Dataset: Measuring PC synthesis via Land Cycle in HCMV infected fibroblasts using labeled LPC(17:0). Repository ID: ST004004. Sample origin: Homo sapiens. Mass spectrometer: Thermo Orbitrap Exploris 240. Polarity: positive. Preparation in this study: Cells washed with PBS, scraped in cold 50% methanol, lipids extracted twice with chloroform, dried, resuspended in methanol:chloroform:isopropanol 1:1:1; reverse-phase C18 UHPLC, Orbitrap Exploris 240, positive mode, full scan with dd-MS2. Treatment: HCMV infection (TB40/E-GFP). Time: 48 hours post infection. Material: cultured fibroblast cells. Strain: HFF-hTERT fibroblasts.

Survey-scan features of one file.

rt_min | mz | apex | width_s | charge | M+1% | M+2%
11.60 | 708.6648 | 1.7e5 | 5 | 1 | 49 | -
11.60 | 680.6334 | 1.4e5 | 5 | 1 | 55 | -
11.60 | 1264.0965 | 1.3e5 | 3 | - | - | -
11.60 | 1055.8817 | 8.4e4 | 3 | - | - | -
11.60 | 888.8010 | 6.2e4 | 12 | - | - | -
11.60 | 706.6491 | 5.8e4 | 6 | - | - | -
11.61 | 664.6023 | 3.6e5 | 8 | 1 | 47 | -
11.61 | 970.7846 | 1.5e5 | 6 | 1 | 76 | -
11.61 | 1054.8780 | 6.7e4 | 4 | - | - | -
11.63 | 669.5577 | 3.4e5 | 8 | 1 | 47 | 12
11.63 | 724.5269 | 8.9e4 | 9 | 1 | 58 | -
11.63 | 1132.8631 | 6.5e4 | 9 | 1 | 83 | -
11.63 | 470.3687 | 5.6e4 | 16 | - | - | -
11.64 | 834.7534 | 2.6e5 | 9 | 1 | 64 | -
11.64 | 894.8472 | 1.3e5 | 8 | - | - | -
11.64 | 734.6802 | 6.2e4 | 7 | 1 | 66 | -
11.64 | 1071.3098 | 5.6e4 | 3 | - | - | -
11.64 | 1158.8789 | 5.4e4 | 7 | - | - | -
11.67 | 893.6979 | 3.9e5 | 8 | 1 | 66 | 18
11.67 | 748.6957 | 3.2e5 | 8 | 1 | 58 | 15
11.67 | 866.8155 | 2.0e5 | 6 | 1 | 73 | -
11.67 | 1249.3498 | 8.2e4 | 3 | 2 | 141 | -
11.67 | 908.7687 | 8.2e4 | 6 | - | - | -
11.67 | 750.5426 | 7.1e4 | 8 | - | - | -
11.68 | 914.8155 | 4.9e5 | 7 | 1 | 60 | -
11.68 | 801.6932 | 2.9e5 | 5 | 1 | 60 | -
11.68 | 838.7844 | 1.4e5 | 5 | 1 | 59 | -
11.68 | 839.7087 | 8.7e4 | 7 | 1 | 52 | -
11.68 | 945.7118 | 6.3e4 | 6 | - | - | -
11.70 | 702.6179 | 2.1e5 | 4 | 1 | 48 | -
11.70 | 928.8311 | 1.8e5 | 8 | 1 | 80 | -
11.70 | 635.5160 | 1.5e5 | 4 | 1 | 39 | -
11.70 | 707.5732 | 1.5e5 | 3 | - | - | -
11.70 | 769.6731 | 7.0e4 | 73 | - | - | -
11.70 | 656.6336 | 6.2e4 | 3 | - | - | -
11.71 | 1216.0946 | 5.6e5 | 3 | 1 | 64 | 33
11.71 | 698.6802 | 5.4e5 | 5 | 1 | 56 | 15
11.71 | 614.5865 | 3.0e5 | 5 | 1 | 56 | -
11.71 | 1311.1723 | 2.0e5 | 3 | 1 | 121 | -
11.71 | 946.7843 | 1.6e5 | 7 | 1 | 59 | -
11.71 | 884.7688 | 1.0e5 | 10 | 1 | 57 | -
11.71 | 684.6644 | 9.7e4 | 6 | - | - | -
11.71 | 996.7995 | 8.7e4 | 11 | 1 | 65 | -
11.71 | 702.3993 | 7.4e4 | 25 | - | - | -
11.71 | 575.5030 | 6.9e4 | 7 | - | - | -
11.71 | 570.4574 | 5.9e4 | 7 | - | - | -
11.71 | 652.6023 | 5.4e4 | 4 | - | - | -
11.72 | 796.6954 | 5.3e5 | 5 | 1 | 60 | -
11.72 | 697.5910 | 4.8e5 | 4 | 1 | 59 | -
11.72 | 728.6334 | 3.0e5 | 6 | 1 | 65 | -
11.72 | 777.5311 | 1.7e5 | 3 | - | - | -
11.72 | 770.6436 | 1.4e5 | 5 | 1 | 55 | -
11.72 | 900.8352 | 1.3e5 | 4 | 1 | 75 | -
11.72 | 1104.8946 | 1.2e5 | 4 | 1 | 79 | -
11.72 | 287.2732 | 9.5e4 | 8 | - | - | -
11.72 | 243.2106 | 8.9e4 | 4 | - | - | -
11.72 | 335.2791 | 7.0e4 | 17 | - | - | -
11.72 | 257.2262 | 6.9e4 | 3 | - | - | -
11.72 | 665.3080 | 5.8e4 | 20 | - | - | -
11.74 | 1416.1578 | 6.4e5 | 4 | 1 | 107 | 48
11.74 | 770.6798 | 6.3e5 | 5 | 1 | 47 | 20
11.74 | 787.5604 | 2.3e5 | 4 | 1 | 54 | -
11.74 | 1109.8501 | 1.4e5 | 4 | 1 | 73 | -
11.74 | 259.2419 | 7.5e4 | 5 | - | - | -
11.74 | 617.4660 | 7.3e4 | 12 | - | - | -
11.74 | 420.2187 | 6.2e4 | 16 | - | - | -
11.74 | 646.4732 | 6.2e4 | 50 | - | - | -
11.74 | 228.9653 | 6.0e4 | 28 | - | - | -
11.74 | 762.5566 | 5.8e4 | 12 | - | - | -
11.75 | 964.7373 | 1.5e5 | 14 | 1 | 59 | -
11.75 | 804.5504 | 1.4e5 | 3 | - | - | -
11.75 | 536.4001 | 1.4e5 | 13 | - | - | -
11.75 | 726.6176 | 1.1e5 | 5 | - | - | -
11.75 | 393.2910 | 9.0e4 | 72 | - | - | -
11.75 | 683.5734 | 8.5e4 | 3 | - | - | -
11.75 | 574.3159 | 7.2e4 | 33 | - | - | -
11.75 | 1031.8818 | 6.2e4 | 12 | - | - | -
11.75 | 1048.8318 | 5.5e4 | 17 | - | - | -
11.76 | 429.1454 | 8.7e4 | 71 | - | - | -
11.76 | 516.3318 | 6.9e4 | 71 | - | - | -
11.76 | 865.7238 | 6.0e4 | 7 | - | - | -
11.78 | 919.7135 | 6.1e5 | 6 | 1 | 62 | 13
11.78 | 892.8313 | 4.6e5 | 6 | 1 | 79 | -
11.78 | 925.7948 | 3.9e5 | 5 | 1 | 64 | 31
11.78 | 864.8000 | 3.1e5 | 6 | 1 | 56 | -
11.78 | 1342.1431 | 1.9e5 | 2 | 1 | 125 | -
11.78 | 599.5031 | 1.0e5 | 11 | - | - | -
11.78 | 665.4600 | 8.8e4 | 22 | - | - | -
11.78 | 971.7273 | 7.4e4 | 8 | 1 | 87 | -
11.78 | 396.3320 | 7.0e4 | 36 | - | - | -
11.79 | 926.8516 | 4.8e5 | 7 | 1 | 73 | -
11.79 | 1572.4287 | 3.6e5 | 3 | 1 | 153 | -
11.79 | 860.7688 | 2.8e5 | 9 | 1 | 55 | -
11.79 | 843.6819 | 1.4e5 | 6 | 1 | 58 | -
11.79 | 1027.9728 | 1.3e5 | 6 | 1 | 92 | -
11.79 | 878.8158 | 1.2e5 | 10 | 1 | 62 | -
11.79 | 469.2196 | 1.1e5 | 132 | - | - | -
11.79 | 948.8344 | 1.0e5 | 6 | - | - | -
11.79 | 1450.2780 | 9.7e4 | 3 | - | - | -
11.79 | 730.5352 | 7.5e4 | 4 | - | - | -
